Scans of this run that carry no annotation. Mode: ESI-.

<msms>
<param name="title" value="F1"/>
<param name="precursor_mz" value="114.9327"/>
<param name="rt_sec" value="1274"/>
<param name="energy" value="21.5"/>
<MZ>114.9327 99.9243 68.9943 97.9299</MZ>
<i>100 63 16 10</i>
</msms>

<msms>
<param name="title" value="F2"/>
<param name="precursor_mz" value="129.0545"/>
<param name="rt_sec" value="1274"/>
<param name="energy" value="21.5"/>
<MZ>99.9244 85.0280 129.0543 101.0230 101.1267 121.9993 60.9359 118.1412 84.9370</MZ>
<i>100 66 39 27 17 16 15 15 15</i>
</msms>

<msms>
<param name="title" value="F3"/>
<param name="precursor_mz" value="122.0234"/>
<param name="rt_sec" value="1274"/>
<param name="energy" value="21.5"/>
<MZ>122.0233 94.0284 111.9959</MZ>
<i>100 37 6</i>
</msms>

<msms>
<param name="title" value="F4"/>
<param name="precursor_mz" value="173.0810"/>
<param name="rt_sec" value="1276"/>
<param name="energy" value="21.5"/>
<MZ>173.0811 111.0802 116.9274 129.8780 99.9241 115.9194 129.0910 127.1115 59.0125 129.0550 155.8859 129.9352 166.9564 156.8939 119.0834 51.9694 100.9326</MZ>
<i>100 57 16 16 14 11 7 6 5 5 4 3 3 3 3 3 3</i>
</msms>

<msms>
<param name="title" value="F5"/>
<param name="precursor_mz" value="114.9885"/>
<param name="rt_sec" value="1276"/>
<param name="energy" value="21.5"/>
<MZ>99.9243 68.9942 97.9300 70.9777 114.9886 71.0123 71.0486</MZ>
<i>100 32 18 11 5 3 2</i>
</msms>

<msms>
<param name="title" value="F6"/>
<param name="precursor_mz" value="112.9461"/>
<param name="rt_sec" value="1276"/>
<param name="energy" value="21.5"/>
<MZ>68.9942</MZ>
<i>100</i>
</msms>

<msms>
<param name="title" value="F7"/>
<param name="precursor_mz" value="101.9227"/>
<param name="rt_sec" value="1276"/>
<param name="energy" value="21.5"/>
<MZ>99.9244 101.9227 82.0746</MZ>
<i>100 57 3</i>
</msms>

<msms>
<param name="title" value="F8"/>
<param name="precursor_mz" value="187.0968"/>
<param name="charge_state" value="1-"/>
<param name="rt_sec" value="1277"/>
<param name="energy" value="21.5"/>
<MZ>187.0968 125.0959 159.8929 158.8921 143.8979 142.8973 70.9023 169.0858 126.0997 143.1064 115.9193 59.0121 144.8695</MZ>
<i>100 43 12 10 9 6 5 3 2 2 1 1 1</i>
</msms>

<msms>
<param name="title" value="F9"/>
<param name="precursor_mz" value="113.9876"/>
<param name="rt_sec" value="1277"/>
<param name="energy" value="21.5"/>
<MZ>68.9942 69.9976 113.9877 97.9298 71.0766 57.0330 59.0487</MZ>
<i>100 82 17 13 8 3 2</i>
</msms>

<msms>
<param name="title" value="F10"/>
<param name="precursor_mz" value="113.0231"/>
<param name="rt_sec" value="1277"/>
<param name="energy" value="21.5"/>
<MZ>68.9942</MZ>
<i>100</i>
</msms>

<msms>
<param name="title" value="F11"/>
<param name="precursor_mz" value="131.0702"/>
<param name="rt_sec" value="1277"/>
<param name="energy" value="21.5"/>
<MZ>113.9250 87.0437 131.0700 99.9245 85.0645</MZ>
<i>100 56 47 39 24</i>
</msms>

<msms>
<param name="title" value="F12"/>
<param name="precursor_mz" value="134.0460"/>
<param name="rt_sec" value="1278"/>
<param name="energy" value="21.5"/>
<MZ>116.9195 134.0461 117.9174 71.0759 101.9327 117.9248 115.0906</MZ>
<i>100 46 16 16 5 3 3</i>
</msms>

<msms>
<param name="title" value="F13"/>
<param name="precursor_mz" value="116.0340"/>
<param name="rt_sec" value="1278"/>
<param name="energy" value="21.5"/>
<MZ>99.9243 69.9818 97.9299 100.9245</MZ>
<i>100 18 5 4</i>
</msms>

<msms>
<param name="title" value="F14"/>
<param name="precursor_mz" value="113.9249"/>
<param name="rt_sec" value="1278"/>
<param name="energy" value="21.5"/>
<MZ>113.9249 68.9943 69.9976 97.9298 59.0487 57.0331 70.0282</MZ>
<i>100 91 80 12 5 3 2</i>
</msms>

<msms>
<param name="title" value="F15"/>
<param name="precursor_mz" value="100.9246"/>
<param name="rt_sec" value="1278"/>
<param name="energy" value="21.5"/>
<MZ>100.9322 100.9246 99.9243 101.0230 100.9021 100.9662</MZ>
<i>100 40 38 1 1 1</i>
</msms>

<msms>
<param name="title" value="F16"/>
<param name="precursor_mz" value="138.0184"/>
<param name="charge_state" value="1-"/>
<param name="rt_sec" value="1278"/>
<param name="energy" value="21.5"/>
<MZ>138.0184 108.0203 85.0505 98.9263 89.9657 129.8873</MZ>
<i>100 10 3 2 2 2</i>
</msms>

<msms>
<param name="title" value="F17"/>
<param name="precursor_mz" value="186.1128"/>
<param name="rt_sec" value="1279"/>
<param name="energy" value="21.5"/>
<MZ>186.1128 125.0960 158.8923 142.8975 139.8884 134.9931 92.9328</MZ>
<i>100 63 21 12 3 2 2</i>
</msms>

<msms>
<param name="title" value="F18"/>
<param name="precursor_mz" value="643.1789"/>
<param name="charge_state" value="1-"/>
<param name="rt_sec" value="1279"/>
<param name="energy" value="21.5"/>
<MZ>158.9744 115.9194 100.9321 68.0985 187.9769 194.8339 279.9980</MZ>
<i>100 59 20 5 4 4 4</i>
</msms>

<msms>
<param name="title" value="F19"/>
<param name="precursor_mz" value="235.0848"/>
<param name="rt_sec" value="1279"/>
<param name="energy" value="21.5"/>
<MZ>145.0160 202.9392 146.9585 90.9320 102.9322 173.0103 160.8919 106.9271 159.8841 128.9849 178.0398 174.0090 135.1331 204.9880 142.1288</MZ>
<i>100 72 62 59 43 39 25 21 18 18 16 16 16 15 14</i>
</msms>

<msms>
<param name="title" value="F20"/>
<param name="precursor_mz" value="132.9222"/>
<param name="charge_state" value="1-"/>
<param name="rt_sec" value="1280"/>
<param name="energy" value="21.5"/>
<MZ>115.9194 132.9222 100.9322 116.9196</MZ>
<i>100 19 7 5</i>
</msms>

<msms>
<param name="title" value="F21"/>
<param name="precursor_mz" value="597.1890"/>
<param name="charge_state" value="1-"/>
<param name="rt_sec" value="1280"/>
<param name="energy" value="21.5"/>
<MZ>158.9745 115.9193 69.0497 69.0456 100.9324 112.9841 64.0636 140.0556 251.7746</MZ>
<i>100 37 36 17 15 14 3 2 2</i>
</msms>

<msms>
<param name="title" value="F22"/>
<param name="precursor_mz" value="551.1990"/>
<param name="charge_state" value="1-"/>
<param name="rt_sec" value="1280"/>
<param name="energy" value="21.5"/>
<MZ>112.9842 68.9943</MZ>
<i>100 13</i>
</msms>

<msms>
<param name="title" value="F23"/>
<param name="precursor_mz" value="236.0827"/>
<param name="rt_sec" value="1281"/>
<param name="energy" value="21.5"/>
<MZ>178.0403 176.0244 174.0089 91.9298 103.9187 236.0823 203.9408 204.9394 162.8920 190.9280 231.7965 63.0870</MZ>
<i>100 83 38 33 31 26 25 25 12 11 9 8</i>
</msms>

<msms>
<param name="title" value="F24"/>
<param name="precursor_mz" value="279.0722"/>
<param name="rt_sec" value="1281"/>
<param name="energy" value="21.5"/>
<MZ>70.4181 129.0181 97.2666 86.1638 201.5770 148.3883</MZ>
<i>100 55 13 12 12 11</i>
</msms>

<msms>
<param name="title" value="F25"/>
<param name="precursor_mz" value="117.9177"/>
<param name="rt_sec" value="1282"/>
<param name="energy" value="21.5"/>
<MZ>99.9244 117.9178 100.9245 101.9227</MZ>
<i>100 38 17 6</i>
</msms>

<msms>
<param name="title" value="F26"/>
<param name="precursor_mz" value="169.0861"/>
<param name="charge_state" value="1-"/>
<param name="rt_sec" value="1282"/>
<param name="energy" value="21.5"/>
<MZ>125.0959 169.0861 71.0487 125.0595 97.0645 141.0912 126.0992 83.0487</MZ>
<i>100 40 11 6 5 5 4 4</i>
</msms>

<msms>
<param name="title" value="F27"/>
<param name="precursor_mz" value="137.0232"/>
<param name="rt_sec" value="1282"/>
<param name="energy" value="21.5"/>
<MZ>93.0330 137.0233 108.0202 93.0444</MZ>
<i>100 93 31 16</i>
</msms>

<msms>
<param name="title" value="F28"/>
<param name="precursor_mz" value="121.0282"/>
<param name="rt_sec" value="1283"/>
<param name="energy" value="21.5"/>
<MZ>121.0282 94.0284 89.9606 88.9503 112.0587 54.9153</MZ>
<i>100 4 2 2 2 2</i>
</msms>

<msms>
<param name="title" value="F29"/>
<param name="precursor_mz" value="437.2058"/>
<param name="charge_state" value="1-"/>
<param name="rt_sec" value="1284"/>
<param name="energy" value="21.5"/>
<MZ>112.9842 68.9942 228.9213</MZ>
<i>100 10 2</i>
</msms>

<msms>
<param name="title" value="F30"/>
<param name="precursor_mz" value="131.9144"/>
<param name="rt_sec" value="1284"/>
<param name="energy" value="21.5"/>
<MZ>115.9194 99.9244 100.9322</MZ>
<i>100 9 5</i>
</msms>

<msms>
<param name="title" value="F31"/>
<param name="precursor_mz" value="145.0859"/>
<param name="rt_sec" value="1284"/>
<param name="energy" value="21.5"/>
<MZ>115.9194 100.9322 116.9195 83.0488 99.9243 145.0862 101.0593 101.9322 116.9272</MZ>
<i>100 53 11 6 6 5 5 4 4</i>
</msms>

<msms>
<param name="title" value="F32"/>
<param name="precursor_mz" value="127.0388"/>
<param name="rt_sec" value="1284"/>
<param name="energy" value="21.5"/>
<MZ>83.0486 127.0384</MZ>
<i>100 79</i>
</msms>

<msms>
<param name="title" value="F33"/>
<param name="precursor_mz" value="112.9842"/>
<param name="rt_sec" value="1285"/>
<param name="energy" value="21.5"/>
<MZ>68.9942 112.9842</MZ>
<i>100 10</i>
</msms>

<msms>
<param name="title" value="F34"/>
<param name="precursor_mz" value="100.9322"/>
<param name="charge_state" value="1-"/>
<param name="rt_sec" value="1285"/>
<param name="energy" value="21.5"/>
<MZ>100.9322 99.9243 100.9246 101.0229</MZ>
<i>100 36 35 1</i>
</msms>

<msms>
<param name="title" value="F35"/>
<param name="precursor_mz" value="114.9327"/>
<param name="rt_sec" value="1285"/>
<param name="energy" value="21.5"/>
<MZ>114.9327 99.9244 68.9943 69.9993 97.9299 70.0037</MZ>
<i>100 63 25 10 9 7</i>
</msms>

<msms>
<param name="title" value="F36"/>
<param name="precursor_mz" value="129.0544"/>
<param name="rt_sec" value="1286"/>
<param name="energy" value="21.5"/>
<MZ>69.0409 69.0366 85.0281 99.9246 129.0542 101.0229 67.9221 100.0489</MZ>
<i>100 76 28 28 18 9 8 7</i>
</msms>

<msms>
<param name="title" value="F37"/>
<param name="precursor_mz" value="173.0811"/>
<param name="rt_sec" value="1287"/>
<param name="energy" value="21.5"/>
<MZ>173.0810 111.0802 99.9244 116.9272 115.9193 129.8781 59.0122 129.0910 100.9323 111.0439 117.0256 91.9030 54.0199 51.0756</MZ>
<i>100 62 13 12 10 7 6 5 4 3 3 2 2 2</i>
</msms>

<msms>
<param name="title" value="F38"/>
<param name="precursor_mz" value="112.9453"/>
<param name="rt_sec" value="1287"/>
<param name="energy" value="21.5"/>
<MZ>68.9943</MZ>
<i>100</i>
</msms>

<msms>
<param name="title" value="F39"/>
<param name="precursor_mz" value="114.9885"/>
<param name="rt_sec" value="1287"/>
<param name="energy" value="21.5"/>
<MZ>99.9244 68.9942 97.9302 114.9886</MZ>
<i>100 34 14 2</i>
</msms>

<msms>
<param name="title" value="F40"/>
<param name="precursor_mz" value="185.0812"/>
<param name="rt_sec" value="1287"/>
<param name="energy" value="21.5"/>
<MZ>156.8937 141.0909 140.8990 185.0814 125.0957 138.8734</MZ>
<i>100 59 49 49 15 6</i>
</msms>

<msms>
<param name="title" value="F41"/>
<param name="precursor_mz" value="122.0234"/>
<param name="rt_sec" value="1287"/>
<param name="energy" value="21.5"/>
<MZ>122.0234 94.0284 84.9912</MZ>
<i>100 33 6</i>
</msms>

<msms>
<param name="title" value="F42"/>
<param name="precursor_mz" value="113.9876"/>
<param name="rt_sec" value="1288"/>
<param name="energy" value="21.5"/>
<MZ>68.9943 69.9976 113.9875 97.9299 71.0765 59.0486</MZ>
<i>100 88 17 11 9 4</i>
</msms>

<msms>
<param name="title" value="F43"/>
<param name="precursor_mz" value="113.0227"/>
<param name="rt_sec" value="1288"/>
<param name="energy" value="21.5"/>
<MZ>68.9942</MZ>
<i>100</i>
</msms>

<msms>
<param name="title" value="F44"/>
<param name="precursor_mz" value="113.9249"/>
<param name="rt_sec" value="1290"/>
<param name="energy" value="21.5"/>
<MZ>68.9942 69.9976 113.9249 97.9299 59.0488</MZ>
<i>100 95 83 11 4</i>
</msms>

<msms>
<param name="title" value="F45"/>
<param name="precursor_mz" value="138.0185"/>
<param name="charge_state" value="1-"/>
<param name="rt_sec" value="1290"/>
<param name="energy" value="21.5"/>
<MZ>138.0185 108.0201 111.0078 60.0865</MZ>
<i>100 9 3 2</i>
</msms>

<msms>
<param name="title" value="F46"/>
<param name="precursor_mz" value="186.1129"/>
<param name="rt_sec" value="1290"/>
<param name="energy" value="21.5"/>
<MZ>186.1127 125.0959 158.8920 142.8965 139.9794 84.1086</MZ>
<i>100 57 14 11 2 2</i>
</msms>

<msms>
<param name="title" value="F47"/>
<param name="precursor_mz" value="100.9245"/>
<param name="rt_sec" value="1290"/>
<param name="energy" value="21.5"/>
<MZ>100.9246 63.9771</MZ>
<i>100 2</i>
</msms>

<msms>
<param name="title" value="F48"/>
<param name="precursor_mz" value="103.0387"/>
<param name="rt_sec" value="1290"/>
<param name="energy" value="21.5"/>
<MZ>57.0331 103.0386 59.0488 100.9247 99.9242</MZ>
<i>100 35 23 19 8</i>
</msms>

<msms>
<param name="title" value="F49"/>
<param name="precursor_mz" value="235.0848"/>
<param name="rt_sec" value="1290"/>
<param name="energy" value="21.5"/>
<MZ>145.0160 70.9911 90.9320 202.9390 146.9584 128.9841 106.9268 102.9322 203.9389 103.9186 235.0832 173.0114 207.9202 100.9525 123.9961 119.0648 90.1121</MZ>
<i>100 91 55 43 39 31 23 23 19 19 18 17 16 16 15 15 14</i>
</msms>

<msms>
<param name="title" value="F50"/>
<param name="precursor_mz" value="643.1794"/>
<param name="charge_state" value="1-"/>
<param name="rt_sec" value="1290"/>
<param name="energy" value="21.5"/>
<MZ>158.9746 115.9194 100.9322 471.4940 284.8089 118.9590 308.0643 98.0594</MZ>
<i>100 48 25 6 6 6 6 5</i>
</msms>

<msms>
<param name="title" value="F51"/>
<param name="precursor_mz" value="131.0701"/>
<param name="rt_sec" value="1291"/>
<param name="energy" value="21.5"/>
<MZ>87.0437 113.9248 131.0699 99.9244 85.0642 113.0229</MZ>
<i>100 86 66 47 35 19</i>
</msms>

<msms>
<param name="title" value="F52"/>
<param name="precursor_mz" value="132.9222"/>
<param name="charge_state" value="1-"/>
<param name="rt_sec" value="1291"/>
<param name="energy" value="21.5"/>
<MZ>115.9194 132.9222 100.9322 116.9197</MZ>
<i>100 20 6 5</i>
</msms>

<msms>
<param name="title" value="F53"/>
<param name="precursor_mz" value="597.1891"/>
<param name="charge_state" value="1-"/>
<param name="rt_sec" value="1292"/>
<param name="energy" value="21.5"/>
<MZ>158.9745 115.9194 112.9844 100.9321 561.7886 455.5487 514.6005 60.0474 163.8295 78.0884</MZ>
<i>100 38 14 14 6 5 5 5 4 4</i>
</msms>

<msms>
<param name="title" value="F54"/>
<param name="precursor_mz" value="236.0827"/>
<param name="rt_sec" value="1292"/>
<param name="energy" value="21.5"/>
<MZ>178.0401 176.0243 91.9300 174.0085 236.0832 103.9188 204.9398 87.9234 135.9929 145.9293 185.1683 146.9384</MZ>
<i>100 82 32 29 24 20 16 14 12 10 10 9</i>
</msms>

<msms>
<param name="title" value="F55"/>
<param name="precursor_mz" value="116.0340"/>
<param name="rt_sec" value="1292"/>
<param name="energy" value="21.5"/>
<MZ>99.9243 73.0280 100.9246 97.9300</MZ>
<i>100 4 4 4</i>
</msms>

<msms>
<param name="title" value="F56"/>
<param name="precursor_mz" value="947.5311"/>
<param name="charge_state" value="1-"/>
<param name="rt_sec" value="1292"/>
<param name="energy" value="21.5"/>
<MZ>639.2969 855.5206 579.2009 595.3026 593.2928 611.3024 947.5262 535.2100 288.9766 536.2675 855.3752 270.9654 537.3710 533.1909 798.6107 196.0372 71.0343 411.8931 78.9575 213.2720 442.8560 214.0481</MZ>
<i>100 63 36 32 13 12 11 9 9 8 7 7 6 6 6 6 6 5 5 5 5 5</i>
</msms>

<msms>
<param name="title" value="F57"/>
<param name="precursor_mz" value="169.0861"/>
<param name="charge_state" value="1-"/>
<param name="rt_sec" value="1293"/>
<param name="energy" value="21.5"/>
<MZ>125.0959 169.0860 125.0594 71.0488 97.0645 126.0989</MZ>
<i>100 42 7 7 4 4</i>
</msms>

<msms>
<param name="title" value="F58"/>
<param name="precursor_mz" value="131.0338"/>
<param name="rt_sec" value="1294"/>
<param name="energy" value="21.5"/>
<MZ>87.0435 113.9248 85.0642 131.0334 99.9244 97.9241</MZ>
<i>100 56 42 40 30 15</i>
</msms>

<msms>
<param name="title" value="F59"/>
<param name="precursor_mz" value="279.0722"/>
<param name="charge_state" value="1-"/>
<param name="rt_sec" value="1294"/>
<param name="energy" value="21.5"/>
<MZ>129.0178 139.8423 107.9470 92.0754</MZ>
<i>100 36 35 30</i>
</msms>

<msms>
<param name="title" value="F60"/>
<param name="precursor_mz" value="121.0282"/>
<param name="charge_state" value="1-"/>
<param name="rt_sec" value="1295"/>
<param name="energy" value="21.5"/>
<MZ>121.0282 70.4280 94.0285 64.3660 91.9815 97.6298 52.6116 69.6933 58.1879</MZ>
<i>100 13 3 2 2 2 2 2 2</i>
</msms>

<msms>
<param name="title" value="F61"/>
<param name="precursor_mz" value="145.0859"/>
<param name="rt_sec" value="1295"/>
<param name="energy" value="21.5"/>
<MZ>115.9194 100.9322 83.0488 116.9194 101.0594 145.0856 99.9246 101.9323 99.0801 116.9273</MZ>
<i>100 42 13 11 8 8 6 5 5 4</i>
</msms>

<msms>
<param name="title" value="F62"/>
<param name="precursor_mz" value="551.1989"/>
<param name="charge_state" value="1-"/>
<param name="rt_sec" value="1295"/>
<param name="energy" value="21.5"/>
<MZ>112.9842 68.9943 240.2451 418.8060 148.0761 300.1187</MZ>
<i>100 10 3 3 3 3</i>
</msms>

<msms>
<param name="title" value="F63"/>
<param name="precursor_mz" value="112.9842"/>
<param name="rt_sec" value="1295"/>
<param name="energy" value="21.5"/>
<MZ>68.9942 112.9842</MZ>
<i>100 10</i>
</msms>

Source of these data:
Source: Solanum lycopersicum
Mass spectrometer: Thermo Q Exactive Plus Orbitrap
Sample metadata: strain: Moneymaker; material: roots; extract: isopropanol/chloroform/methanol lipid extraction; method: C30 reversed phase, negative mode; treatment: hypoxia (48 h waterlogging); chromatography: Reversed phase; Thermo Accucore C30 (150 x 2.1mm,2.6um)
Project: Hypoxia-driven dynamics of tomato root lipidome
